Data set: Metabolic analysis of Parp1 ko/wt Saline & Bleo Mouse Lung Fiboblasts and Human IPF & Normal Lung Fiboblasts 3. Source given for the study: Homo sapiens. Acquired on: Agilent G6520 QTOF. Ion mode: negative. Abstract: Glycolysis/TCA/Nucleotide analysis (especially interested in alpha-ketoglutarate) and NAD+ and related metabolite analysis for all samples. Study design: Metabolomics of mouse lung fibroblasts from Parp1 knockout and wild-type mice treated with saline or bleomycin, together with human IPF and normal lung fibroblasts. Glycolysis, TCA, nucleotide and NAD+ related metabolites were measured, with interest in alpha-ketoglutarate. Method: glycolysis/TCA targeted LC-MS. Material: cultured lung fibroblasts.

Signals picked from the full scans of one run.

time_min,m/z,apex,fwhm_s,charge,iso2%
29.38,435.083,6.8e2,19,-,-
29.38,608.105,6.0e2,26,-,-
29.40,157.083,6.9e2,18,-,-
29.40,884.008,6.4e2,21,-,-
29.40,270.936,5.3e2,8,-,-
29.42,176.987,7.2e2,13,-,-
29.42,305.246,6.5e2,18,-,-
29.42,183.003,6.0e2,7,-,-
29.43,130.087,6.4e2,24,-,-
29.45,982.296,7.4e2,20,-,-
29.45,709.942,5.5e2,36,-,-
29.45,225.080,5.4e2,7,-,-
29.47,262.061,8.3e2,18,-,-
29.48,174.056,5.9e2,33,-,-
29.50,271.158,7.8e2,26,-,-
29.50,417.072,7.7e2,23,-,-
29.50,310.991,5.8e2,7,-,-
29.50,309.174,5.4e2,9,-,-
29.50,968.992,4.9e2,19,-,-
29.50,228.207,4.9e2,10,-,-
29.52,757.978,6.3e2,45,-,-
29.52,192.958,5.9e2,11,-,-
29.52,151.050,5.8e2,12,-,-
29.52,701.486,5.1e2,15,-,-
29.53,725.508,8.5e2,81,-,-
29.53,173.959,7.8e2,11,-,-
29.53,699.472,5.0e2,8,-,-
29.55,209.933,8.3e2,23,-,-
29.55,192.068,5.5e2,43,-,-
29.55,351.222,5.1e2,14,-,-
29.56,118.967,5.5e2,9,-,-
29.58,121.034,1.0e3,41,-,-
29.58,209.067,9.0e2,37,-,-
29.58,713.488,5.6e2,34,-,-
29.58,257.820,5.1e2,7,-,-
29.60,174.953,9.7e2,27,-,-
29.60,196.902,9.4e2,36,-,-
29.60,1005.008,5.9e2,72,-,-
29.60,277.048,5.8e2,7,-,-
29.60,185.151,5.3e2,20,-,-
29.61,150.934,8.2e2,35,-,-
29.61,233.922,5.2e2,15,-,-
29.61,711.969,5.1e2,10,-,-
29.63,723.484,6.1e2,15,-,-
29.63,608.604,5.2e2,16,-,-
29.65,195.907,1.0e3,17,-,-
29.65,262.063,5.5e2,9,-,-
29.66,303.235,5.7e2,18,-,-
29.66,242.175,5.1e2,21,-,-
29.66,327.017,5.0e2,7,-,-
29.66,257.238,4.9e2,13,-,-
29.68,305.249,8.9e2,20,-,-
29.68,357.929,8.0e2,21,-,-
29.68,92.927,7.3e2,51,-,-
29.68,608.098,5.8e2,13,-,-
29.68,329.088,5.3e2,10,-,-
29.68,481.964,4.8e2,35,-,-
29.70,312.173,7.5e2,31,-,-
29.70,174.956,7.5e2,11,-,-
29.70,351.222,5.0e2,11,-,-
29.70,487.293,4.9e2,36,-,-
29.71,796.020,9.3e2,56,-,-
29.71,174.987,7.9e2,16,-,-
29.71,312.169,6.6e2,25,-,-
29.71,279.230,5.8e2,30,-,-
29.71,599.101,5.6e2,20,-,-
29.71,345.008,4.9e2,31,-,-
29.73,435.083,8.0e2,20,-,-
29.73,305.019,6.9e2,17,-,-
29.73,117.016,5.6e2,7,-,-
29.75,288.907,6.2e2,18,-,-
29.76,884.008,6.7e2,45,-,-
29.76,709.939,6.0e2,5,-,-
29.76,388.130,5.8e2,21,-,-
29.76,329.092,5.1e2,7,-,-
29.76,725.996,4.9e2,25,-,-
29.78,1010.034,6.2e2,7,-,-
29.78,470.253,5.7e2,12,-,-
29.78,270.936,5.3e2,18,-,-
29.78,1177.239,4.9e2,13,-,-
29.80,272.882,7.6e2,16,-,-
29.80,113.021,6.2e2,21,-,-
29.80,192.070,6.1e2,16,-,-
29.80,211.065,5.6e2,17,-,-
29.80,279.165,5.5e2,25,-,-
29.80,303.230,5.3e2,32,-,-
29.81,351.216,5.6e2,18,-,-
29.81,195.807,5.2e2,10,-,-
29.83,325.182,6.8e2,68,-,-
29.85,191.019,6.1e2,25,-,-
29.85,255.819,5.1e2,8,-,-
29.86,192.957,6.5e2,15,-,-
29.86,608.605,5.7e2,30,-,-
29.86,209.932,5.5e2,16,-,-
29.86,330.979,5.4e2,6,-,-
29.88,132.995,5.2e2,17,-,-
29.88,158.124,4.9e2,22,-,-
29.90,286.911,1.0e3,77,-,-
29.90,173.955,7.5e2,11,-,-
29.90,249.975,5.4e2,42,-,-
